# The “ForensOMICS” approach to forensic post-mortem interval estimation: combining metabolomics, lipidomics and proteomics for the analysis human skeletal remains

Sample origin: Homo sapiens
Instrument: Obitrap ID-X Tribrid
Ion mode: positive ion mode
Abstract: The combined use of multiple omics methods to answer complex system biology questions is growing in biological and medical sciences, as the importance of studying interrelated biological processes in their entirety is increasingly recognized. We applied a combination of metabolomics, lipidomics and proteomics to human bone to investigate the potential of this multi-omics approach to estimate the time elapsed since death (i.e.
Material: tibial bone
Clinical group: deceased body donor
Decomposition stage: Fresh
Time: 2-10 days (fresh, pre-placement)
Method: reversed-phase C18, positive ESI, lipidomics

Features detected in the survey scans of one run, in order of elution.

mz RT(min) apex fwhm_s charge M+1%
814.691 10.68 7.5e5 9 1 65
597.751 10.68 3.5e5 15 - -
696.686 10.68 2.4e5 4 - -
950.833 10.69 3.0e5 27 - -
842.721 10.69 4.5e5 6 1 59
879.783 10.69 2.9e5 13 - -
492.363 10.69 2.5e5 38 - -
673.591 10.70 3.4e5 6 - -
737.662 10.70 3.1e5 6 - -
577.743 10.71 6.0e5 5 - -
933.830 10.71 5.3e5 12 - -
880.751 10.71 2.5e5 13 - -
904.794 10.72 1.1e6 16 - -
686.641 10.72 2.9e5 11 1 41
648.664 10.72 2.7e5 5 - -
621.770 10.73 5.7e5 8 - -
727.623 10.73 5.0e5 4 - -
554.059 10.73 3.3e5 32 - -
568.734 10.73 2.6e5 11 - -
898.754 10.75 1.0e6 21 - -
938.827 10.75 7.0e5 13 - -
1184.843 10.75 3.3e5 17 - -
1053.769 10.75 2.7e5 8 - -
893.718 10.76 1.4e6 12 1 61
752.673 10.76 3.5e5 5 1 73
994.328 10.77 8.2e5 5 1 95
905.798 10.77 7.8e5 16 1 52
932.826 10.77 7.6e5 14 - -
750.660 10.77 5.8e5 6 1 62
778.690 10.77 4.0e5 6 - -
383.331 10.77 3.9e5 5 - -
956.828 10.77 2.8e5 20 - -
913.746 10.79 7.0e5 13 - -
724.644 10.79 4.8e5 6 1 54
583.409 10.79 3.4e5 14 - -
534.387 10.79 3.2e5 22 - -
448.338 10.79 3.0e5 8 - -
470.350 10.79 3.0e5 29 - -
598.085 10.79 2.6e5 11 - -
899.761 10.79 3.7e5 16 - -
776.675 10.79 3.0e5 13 1 58
945.749 10.80 8.7e5 14 1 67
549.062 10.83 2.5e5 14 - -
947.764 10.83 6.3e5 24 - -
534.052 10.83 4.9e5 4 - -
708.628 10.83 4.7e5 6 - -
519.042 10.83 4.0e5 12 - -
395.356 10.83 3.3e5 6 - -
663.570 10.83 3.2e5 6 - -
965.777 10.83 3.1e5 9 - -
869.760 10.83 2.8e5 5 - -
666.130 10.83 2.6e5 34 3 74
642.478 10.83 2.5e5 39 - -
955.734 10.84 3.0e5 10 1 69
651.455 10.84 2.8e5 28 - -
868.759 10.85 2.6e5 4 - -
988.850 10.86 1.4e6 14 1 58
712.659 10.86 1.2e6 4 1 54
1128.313 10.86 8.2e5 5 1 109
1012.852 10.86 7.8e5 14 1 61
930.810 10.86 7.8e5 15 1 82
876.764 10.86 4.2e5 11 1 56
976.850 10.86 4.1e5 14 1 83
649.591 10.86 3.7e5 6 1 51
774.732 10.86 3.3e5 4 - -
583.075 10.87 3.7e5 20 - -
593.088 10.87 3.2e5 13 - -
777.577 10.87 2.5e5 17 - -
857.758 10.89 6.6e5 11 1 55
948.776 10.89 4.7e5 14 - -
905.695 10.89 4.3e5 31 - -
710.644 10.91 5.6e5 7 1 54
840.707 10.92 5.2e5 10 1 60
883.774 10.93 1.3e6 10 1 53
717.600 10.93 2.7e5 5 - -
996.857 10.94 1.0e6 16 1 67
973.860 10.94 8.1e5 16 - -
949.782 10.94 4.5e5 15 1 63
744.619 10.94 3.8e5 6 - -
800.748 10.94 3.6e5 6 1 53
868.758 10.95 1.4e6 5 1 51
896.789 10.95 1.3e6 5 1 53
636.665 10.95 1.2e6 5 1 47
535.400 10.95 1.1e6 76 - -
509.699 10.95 2.4e5 18 - -
973.781 10.96 3.5e5 15 1 78
743.616 10.97 7.5e5 6 - -
597.750 10.97 2.5e5 13 - -
972.855 10.98 1.4e6 20 - -
922.806 10.98 9.2e5 4 1 72
578.078 10.98 5.6e5 7 - -
700.657 10.98 3.0e5 4 1 56
838.748 10.99 8.3e5 6 1 64
894.771 10.99 7.7e5 4 1 78
867.782 10.99 6.0e5 21 - -
900.799 10.99 3.6e5 29 - -
660.665 10.99 3.5e5 4 - -
806.721 10.99 2.5e5 6 - -
770.634 11.00 5.6e5 7 1 42
612.761 11.02 2.6e5 16 - -
769.631 11.03 1.0e6 7 - -
869.719 11.03 8.6e5 6 1 53
832.737 11.03 2.8e5 5 - -
795.647 11.04 1.3e6 8 1 51
750.639 11.04 9.1e5 4 1 40
778.670 11.04 8.5e5 3 1 55
826.691 11.04 7.0e5 5 1 75
854.722 11.04 6.7e5 4 1 64
578.413 11.04 5.8e5 3 - -
491.876 11.04 3.8e5 11 - -
773.617 11.04 2.9e5 3 - -
665.796 11.04 2.6e5 4 - -
874.784 11.04 2.4e5 16 1 77
684.628 11.04 2.4e5 4 - -
774.660 11.04 2.4e5 5 - -
1069.348 11.06 5.8e5 4 1 86
1068.348 11.06 5.0e5 4 - -
901.803 11.06 2.8e5 23 - -
911.709 11.06 2.4e5 13 - -
821.662 11.07 1.0e6 8 - -
822.665 11.12 6.1e5 9 - -
554.392 11.12 2.4e5 49 - -
904.691 11.13 6.7e5 9 - -
776.748 11.13 5.8e5 4 1 52
597.751 11.13 4.0e5 2 - -
553.725 11.13 3.9e5 5 - -
938.832 11.13 3.8e5 4 - -
735.022 11.13 3.5e5 4 - -
821.805 11.13 3.3e5 3 1 62
554.462 11.13 3.1e5 13 - -
466.374 11.13 3.0e5 9 - -
568.734 11.13 2.9e5 31 3 73
483.878 11.13 2.9e5 37 - -
528.437 11.13 2.6e5 10 - -
436.400 11.13 2.4e5 29 - -
859.103 11.13 2.4e5 12 - -
378.358 11.14 7.8e5 4 - -
422.384 11.14 7.7e5 4 - -
847.677 11.14 6.6e5 8 - -
952.830 11.14 6.6e5 10 1 56
592.753 11.14 6.1e5 8 - -
840.706 11.14 4.9e5 5 1 78
866.721 11.14 4.6e5 5 1 69
651.120 11.14 4.0e5 3 - -
563.737 11.14 3.9e5 4 - -
465.377 11.14 3.8e5 3 - -
640.535 11.14 3.7e5 3 - -
536.403 11.14 3.5e5 5 - -
476.307 11.14 3.4e5 5 - -
480.426 11.14 3.1e5 3 - -
713.009 11.14 2.7e5 9 - -
422.348 11.14 2.7e5 14 - -
469.863 11.14 2.5e5 9 - -
1002.868 11.14 2.4e5 9 - -
777.576 11.14 2.4e5 10 - -
902.815 11.17 2.6e5 22 - -
367.336 11.18 7.6e5 4 1 32
964.851 11.18 6.0e5 12 - -
937.824 11.18 5.8e5 13 - -
802.763 11.18 5.7e5 8 1 61
724.717 11.18 4.1e5 4 1 55
848.680 11.18 3.3e5 7 1 31
754.687 11.18 3.0e5 4 - -
680.691 11.18 2.7e5 4 - -
926.814 11.18 8.2e5 11 1 70
892.737 11.18 5.0e5 5 1 68
549.062 11.19 2.8e5 8 - -
922.759 11.20 1.2e6 11 - -
708.511 11.20 1.1e6 44 1 48
752.675 11.20 9.5e5 6 1 49
954.846 11.20 8.9e5 11 1 55
533.717 11.20 7.4e5 7 - -
780.705 11.20 7.1e5 6 1 50
622.105 11.20 5.7e5 3 - -
847.821 11.20 5.3e5 5 1 63
965.855 11.20 3.8e5 12 - -
726.660 11.20 3.2e5 5 - -
539.049 11.20 3.1e5 23 - -
886.747 11.20 3.1e5 4 - -
539.718 11.20 3.0e5 4 - -
612.427 11.20 3.0e5 4 - -
980.863 11.20 2.5e5 10 1 59
598.418 11.20 2.5e5 6 - -
651.790 11.20 2.4e5 5 - -
592.419 11.23 6.1e5 8 - -
369.352 11.23 3.7e5 7 - -
918.754 11.24 4.0e5 8 1 63
806.721 11.25 1.1e6 9 1 52
683.616 11.25 8.0e5 5 - -
906.809 11.25 5.0e5 9 1 62
878.779 11.25 4.4e5 7 1 62
712.652 11.25 3.5e5 6 - -
687.568 11.25 3.3e5 5 1 60
832.737 11.29 1.3e6 5 1 45
711.648 11.29 1.2e6 6 - -
682.613 11.29 1.1e6 6 - -
949.860 11.29 6.7e5 16 - -
904.795 11.29 4.3e5 7 1 63
950.799 11.30 1.4e6 8 1 60
830.722 11.30 1.1e6 9 1 72
858.752 11.30 8.2e5 8 1 56
510.436 11.30 7.6e5 2 1 34
932.826 11.30 6.9e5 6 1 59
944.769 11.30 5.3e5 3 1 60
614.448 11.30 5.1e5 3 - -
464.373 11.30 4.7e5 20 - -
998.872 11.30 4.1e5 12 1 57
636.445 11.30 3.9e5 11 - -
946.782 11.30 3.0e5 7 - -
921.691 11.30 3.0e5 3 - -
487.361 11.30 3.0e5 2 - -
524.709 11.30 2.9e5 9 - -
809.662 11.30 2.8e5 5 1 53
990.867 11.30 2.7e5 13 1 50
524.452 11.30 2.7e5 3 - -
668.983 11.30 2.6e5 6 - -
965.715 11.30 2.6e5 4 - -
761.545 11.30 2.5e5 3 - -
484.411 11.30 2.4e5 12 - -
974.871 11.30 4.6e5 9 - -
847.821 11.34 5.6e5 5 1 64
776.749 11.34 4.7e5 6 1 51
1143.367 11.34 4.2e5 5 1 72
1142.367 11.34 3.2e5 6 - -
824.745 11.34 3.1e5 5 1 49
953.740 11.35 2.6e5 6 - -
948.787 11.37 1.4e6 7 1 66
802.764 11.37 1.1e6 5 1 67
976.815 11.37 9.9e5 9 1 57
488.483 11.37 3.1e5 4 - -
627.101 11.37 2.9e5 6 - -
856.737 11.38 5.5e5 10 1 61
815.795 11.38 3.2e5 4 - -
958.841 11.38 2.5e5 10 - -
975.876 11.38 2.4e5 9 - -
829.706 11.39 3.9e5 4 - -
899.708 11.40 5.1e5 5 1 61
873.693 11.40 5.0e5 16 1 74
884.769 11.40 4.1e5 6 1 61
539.384 11.40 2.8e5 21 3 57
908.747 11.41 7.5e5 5 1 82
607.764 11.41 3.8e5 8 - -
598.085 11.41 3.3e5 7 - -
912.762 11.41 3.1e5 4 - -
864.762 11.41 3.0e5 6 - -
938.780 11.41 2.5e5 4 - -
745.631 11.44 3.5e5 6 1 72
898.755 11.45 7.3e5 5 - -
808.737 11.45 3.6e5 6 1 78
787.621 11.45 2.5e5 5 - -
813.636 11.45 3.7e5 6 1 65
960.856 11.45 2.6e5 9 - -
866.779 11.47 1.3e6 6 1 73
835.756 11.47 4.4e5 4 - -
899.757 11.47 3.7e5 2 - -
934.840 11.47 3.3e5 6 - -
947.787 11.47 2.9e5 4 - -
939.739 11.47 2.9e5 6 - -
666.466 11.47 2.6e5 6 - -
860.768 11.52 8.3e5 7 1 64
598.085 11.52 2.4e5 4 - -
839.650 11.52 5.5e5 8 1 66
524.375 11.52 3.4e5 5 - -
889.797 11.53 3.6e5 3 - -
760.577 11.53 3.2e5 5 - -
826.687 11.53 2.8e5 8 - -
1097.794 11.53 2.7e5 11 - -
443.336 11.53 2.4e5 7 - -
805.571 11.53 2.4e5 3 - -
851.699 11.54 8.7e5 7 1 24
886.783 11.54 8.2e5 8 1 68
568.400 11.54 3.5e5 12 - -
624.957 11.54 3.1e5 2 - -
946.652 11.54 2.4e5 2 - -
865.667 11.55 8.4e5 7 1 42
629.503 11.55 2.9e5 4 - -
779.767 11.57 4.1e5 4 - -
940.772 11.57 2.8e5 4 - -
915.811 11.57 2.5e5 7 - -
891.682 11.59 6.3e5 10 1 67
868.738 11.61 1.1e6 4 1 74
849.836 11.61 9.8e5 4 1 63
912.799 11.61 9.6e5 8 1 57
1080.797 11.61 7.1e5 3 - -
1168.849 11.61 6.7e5 3 - -
778.764 11.61 6.5e5 5 - -
866.097 11.61 5.6e5 3 - -
534.052 11.61 5.2e5 7 - -
882.753 11.61 4.7e5 6 1 48
712.660 11.61 4.5e5 4 - -
558.417 11.61 4.5e5 3 - -
702.500 11.61 4.2e5 3 - -
954.845 11.61 4.1e5 5 - -
636.445 11.61 3.9e5 12 - -
684.628 11.61 3.9e5 4 - -
744.583 11.61 3.8e5 2 - -
436.363 11.61 3.3e5 3 - -
946.152 11.61 3.2e5 7 - -
887.608 11.61 3.2e5 3 - -
539.384 11.61 3.2e5 4 - -
906.808 11.61 3.0e5 9 - -
594.946 11.61 3.0e5 2 - -
924.640 11.61 2.9e5 3 - -
480.389 11.61 2.7e5 9 - -
528.437 11.61 2.7e5 15 - -
885.766 11.61 2.6e5 9 - -
552.483 11.61 2.6e5 4 - -
823.821 11.61 2.4e5 6 - -
911.782 11.62 2.6e5 8 - -
918.701 11.65 3.1e5 7 - -
908.768 11.65 3.2e5 7 1 67
888.764 11.65 2.8e5 6 - -
651.121 11.65 2.7e5 7 - -
931.813 11.65 2.6e5 8 1 79
612.427 11.65 2.5e5 7 - -
938.814 11.66 5.5e5 7 1 73
903.730 11.68 5.9e5 8 - -
974.815 11.69 1.0e6 6 1 58
754.691 11.69 8.1e5 6 1 50
917.698 11.69 5.6e5 8 - -
533.718 11.69 5.2e5 3 - -
665.796 11.69 2.6e5 5 - -
951.739 11.69 2.5e5 6 1 53
942.814 11.69 2.6e5 11 - -
914.779 11.70 3.6e5 8 - -
957.829 11.70 3.5e5 8 - -
917.797 11.70 3.5e5 8 - -
690.996 11.70 2.5e5 14 - -
936.764 11.70 2.4e5 8 - -
811.678 11.71 7.7e5 7 1 56
930.810 11.71 4.4e5 9 - -
785.662 11.72 4.0e5 5 - -
783.722 11.72 3.4e5 5 - -
864.624 11.72 2.5e5 10 - -
863.780 11.72 2.5e5 7 - -
973.801 11.72 2.4e5 6 - -
838.696 11.75 6.3e5 7 1 27
956.826 11.75 3.4e5 11 - -
953.821 11.76 7.6e5 7 1 29
978.832 11.76 9.8e5 7 1 88
837.693 11.77 1.0e6 7 - -
563.068 11.77 7.6e5 10 - -
701.630 11.77 4.0e5 10 - -
729.661 11.77 3.3e5 10 - -
480.426 11.77 2.6e5 14 - -
863.708 11.80 1.1e6 6 1 61
958.840 11.80 4.0e5 14 1 64
700.627 11.81 8.9e5 11 - -
804.780 11.81 7.2e5 5 1 60
728.658 11.81 5.5e5 11 - -
889.723 11.81 4.3e5 6 - -
712.660 11.81 3.6e5 3 1 36
548.503 11.81 3.2e5 9 - -
686.644 11.81 3.1e5 2 - -
597.751 11.81 2.7e5 17 - -
483.878 11.81 2.4e5 20 - -
778.764 11.81 2.4e5 2 - -
598.418 11.81 2.4e5 15 - -
890.728 11.84 3.5e5 4 - -
938.814 11.85 5.0e5 5 - -
705.012 11.85 4.3e5 10 - -
490.498 11.85 3.7e5 4 1 39
911.785 11.85 3.0e5 6 - -
953.755 11.86 3.3e5 4 - -
908.769 11.86 3.0e5 5 - -
943.713 11.87 3.9e5 4 1 75
964.830 11.88 3.2e5 5 1 51
593.088 11.89 3.9e5 13 - -
443.336 11.89 2.7e5 5 - -
910.783 11.91 3.2e5 7 - -
637.114 11.91 3.1e5 4 - -
773.662 11.91 3.1e5 4 - -
488.359 11.91 2.5e5 4 - -
836.767 11.92 7.6e5 4 1 55
841.667 11.92 7.6e5 5 1 61
800.560 11.92 5.0e5 8 2 53
1140.818 11.92 4.7e5 11 - -
890.778 11.92 4.4e5 3 - -
868.684 11.92 4.3e5 9 - -
949.720 11.92 4.2e5 13 - -
541.450 11.92 3.9e5 6 - -
815.652 11.92 3.6e5 4 - -
894.810 11.92 3.4e5 5 1 89
1184.841 11.92 3.0e5 6 - -
572.462 11.92 2.9e5 2 - -
646.969 11.92 2.5e5 7 - -
910.124 11.92 2.4e5 6 - -
948.856 11.93 6.9e5 6 1 64
521.456 11.93 4.5e5 5 - -
550.490 11.93 2.8e5 4 - -
1009.743 11.93 2.7e5 11 - -
814.150 11.94 4.2e5 4 - -
827.405 11.94 4.0e5 3 - -
916.794 11.94 4.0e5 3 - -
660.515 11.94 2.9e5 5 - -
452.322 11.96 5.0e5 15 - -
717.520 11.96 3.3e5 10 - -
880.112 11.96 1.1e6 2 2 62
557.445 11.96 9.4e5 4 - -
964.712 11.96 6.0e5 11 - -
